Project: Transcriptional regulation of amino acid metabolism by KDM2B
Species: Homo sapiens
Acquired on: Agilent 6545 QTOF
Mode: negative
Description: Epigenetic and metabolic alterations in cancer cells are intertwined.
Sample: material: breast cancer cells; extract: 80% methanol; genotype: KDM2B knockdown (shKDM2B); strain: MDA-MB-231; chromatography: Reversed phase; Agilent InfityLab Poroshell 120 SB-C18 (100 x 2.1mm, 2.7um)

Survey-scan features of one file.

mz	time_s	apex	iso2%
431.0912	106	5.3e4	-
712.1117	106	5.1e4	-
618.0608	106	4.7e4	-
279.0342	106	4.6e4	-
496.0875	106	4.2e4	-
572.0808	106	4.1e4	-
382.9740	106	3.9e4	-
285.0632	106	3.7e4	-
312.0949	106	3.7e4	-
359.0477	107	2.3e5	-
368.9629	107	1.9e5	-
448.9925	107	1.6e5	-
381.0301	107	1.3e5	-
390.9447	107	1.2e5	-
619.0370	107	1.0e5	-
291.0530	107	9.5e4	-
625.9470	107	6.8e4	-
524.9882	107	6.7e4	-
274.0254	107	6.2e4	-
185.0559	107	5.9e4	-
503.0057	107	4.9e4	-
741.9802	107	4.4e4	-
504.9434	107	4.2e4	-
289.9363	107	4.1e4	-
280.9885	107	3.4e5	-
203.0485	107	2.5e5	-
216.0190	107	2.3e5	-
275.0219	107	1.9e5	-
308.9344	107	5.5e4	-
104.0338	107	4.7e4	-
421.0028	107	4.6e4	-
263.0213	107	4.0e4	-
277.0370	107	3.9e4	-
332.9609	108	1.7e5	-
408.0111	108	1.4e5	-
293.0318	108	9.8e4	-
306.9365	108	7.9e4	-
330.9161	108	7.3e4	-
296.9626	108	6.3e4	-
348.9763	108	5.5e4	-
286.9340	108	5.1e4	-
292.0356	108	3.9e4	-
617.0043	108	3.7e4	-
364.0822	109	1.4e5	-
261.0229	109	1.0e5	-
328.9191	109	9.6e4	-
219.0438	109	6.2e4	-
463.9995	109	5.3e4	-
604.9055	109	5.0e4	-
265.0863	109	4.9e4	-
603.9651	109	4.4e4	-
629.0595	109	3.9e4	-
275.9973	109	3.9e4	-
243.0615	109	1.7e5	-
507.1396	109	1.5e5	-
228.0637	109	6.1e4	-
529.1218	109	4.1e4	-
289.0673	110	2.5e5	-
302.0993	110	2.4e5	-
164.9560	110	2.3e5	-
198.9168	110	1.5e5	-
434.1346	110	1.3e5	-
180.9721	110	8.7e4	-
585.9286	110	7.8e4	-
88.0025	110	6.7e4	-
295.0700	110	6.5e4	-
460.9535	110	4.4e4	-
256.8762	110	4.2e4	-
142.9950	111	2.7e5	-
113.9875	111	7.1e4	-
368.0787	111	6.3e4	-
682.1394	111	5.9e4	-
660.1557	111	5.8e4	-
231.0982	111	5.2e4	-
188.0242	111	4.6e4	-
214.8831	111	4.4e4	-
238.9311	111	4.4e4	-
170.9432	111	4.0e4	-
499.9759	111	3.8e4	-
150.0548	112	2.6e5	-
132.9450	112	1.6e5	-
206.0396	112	1.2e5	-
166.0499	112	9.1e4	-
549.9524	112	7.7e4	-
266.0842	112	6.3e4	-
503.9593	112	6.3e4	-
150.8855	112	5.5e4	-
232.9437	112	3.8e4	-
526.0890	112	2.3e5	35
500.1183	112	1.7e5	-
154.0609	112	9.8e4	-
558.0983	112	9.1e4	-
234.8940	112	6.6e4	-
225.0611	112	6.6e4	-
152.8824	112	5.3e4	-
124.0061	112	4.4e4	-
213.8885	112	3.8e4	-
646.0734	112	3.7e4	-
548.0689	113	1.7e5	44
348.0460	113	1.6e5	-
566.1079	113	1.3e5	-
358.0763	113	1.1e5	-
162.8379	113	6.4e4	-
160.8407	113	6.3e4	-
554.1242	113	5.7e4	-
350.0439	113	4.1e4	-
326.0919	114	1.8e5	-
243.9520	114	1.1e5	-
378.0982	114	1.1e5	-
190.0170	114	6.6e4	-
388.0660	114	6.5e4	-
438.1190	114	3.9e4	-
270.0053	114	3.9e4	-
240.0483	114	1.6e5	-
200.0555	114	1.0e5	-
346.0302	114	8.6e4	-
297.1094	114	5.6e4	-
186.9964	115	1.9e5	-
342.0440	115	1.1e5	-
619.1548	115	1.1e5	-
641.1366	115	1.0e5	-
116.9271	115	8.8e4	-
312.0493	115	6.6e4	-
592.1368	115	4.1e4	-
680.1122	115	4.0e4	-
237.0417	115	3.9e4	-
204.0326	116	2.5e5	-
441.1137	116	2.1e5	-
231.0301	116	1.3e5	-
421.1031	116	9.7e4	-
678.9949	116	9.5e4	-
242.0278	116	9.3e4	-
98.9476	116	9.1e4	-
227.9601	116	8.1e4	-
377.0363	116	8.1e4	-
308.0987	116	7.5e4	-
466.0510	116	6.7e4	-
439.0964	116	6.6e4	-
211.9957	116	6.3e4	-
554.0193	116	6.0e4	-
419.1306	116	5.4e4	-
102.0182	116	4.0e4	-
295.0340	116	3.2e5	-
126.0187	116	1.9e5	-
399.0189	116	1.7e5	-
158.0447	116	1.4e5	-
755.0762	116	7.8e4	-
341.0304	116	6.4e4	-
330.0613	116	6.3e4	-
163.0044	116	6.0e4	-
244.1299	116	5.8e4	-
687.9432	116	5.1e4	-
122.0233	116	5.0e4	-
576.9103	116	4.1e4	-
125.1290	116	4.1e4	-
581.1088	117	2.3e5	-
446.0582	117	7.1e4	-
82.0282	117	6.3e4	-
263.0708	117	6.1e4	-
593.0422	117	5.7e4	-
178.0154	117	4.9e4	-
349.9425	117	4.8e4	-
523.9879	117	4.6e4	-
289.8797	117	4.0e4	-
407.1238	117	3.8e4	-
224.0169	117	3.8e4	-
347.0473	118	3.3e5	-
174.0396	118	2.9e5	-
327.9599	118	2.1e5	-
137.0341	118	1.9e5	-
133.0492	118	1.9e5	-
498.0718	118	7.1e4	-
219.0309	118	5.5e4	-
218.0663	118	5.4e4	-
457.1008	118	5.2e4	-
206.0471	118	4.1e4	-
175.0408	119	3.3e5	-
176.0362	119	2.3e5	-
543.9659	119	2.0e5	-
657.0136	119	1.4e5	-
339.0151	119	1.3e5	-
488.0437	119	1.0e5	-
213.0123	119	9.3e4	-
201.8010	119	9.0e4	-
233.9782	119	7.4e4	-
205.0515	119	7.2e4	-
595.0949	119	5.1e4	-
324.0335	119	4.5e4	-
338.0217	119	4.2e4	-
435.1187	119	4.0e4	-
290.8740	119	3.5e5	40
199.8043	119	3.0e5	-
201.9668	119	1.0e5	-
404.0941	119	1.0e5	-
394.9765	119	6.2e4	-
396.9742	119	4.5e4	-
352.9922	119	4.3e4	-
311.0863	120	1.2e5	-
305.9526	120	4.8e4	-
116.0339	121	2.0e5	-
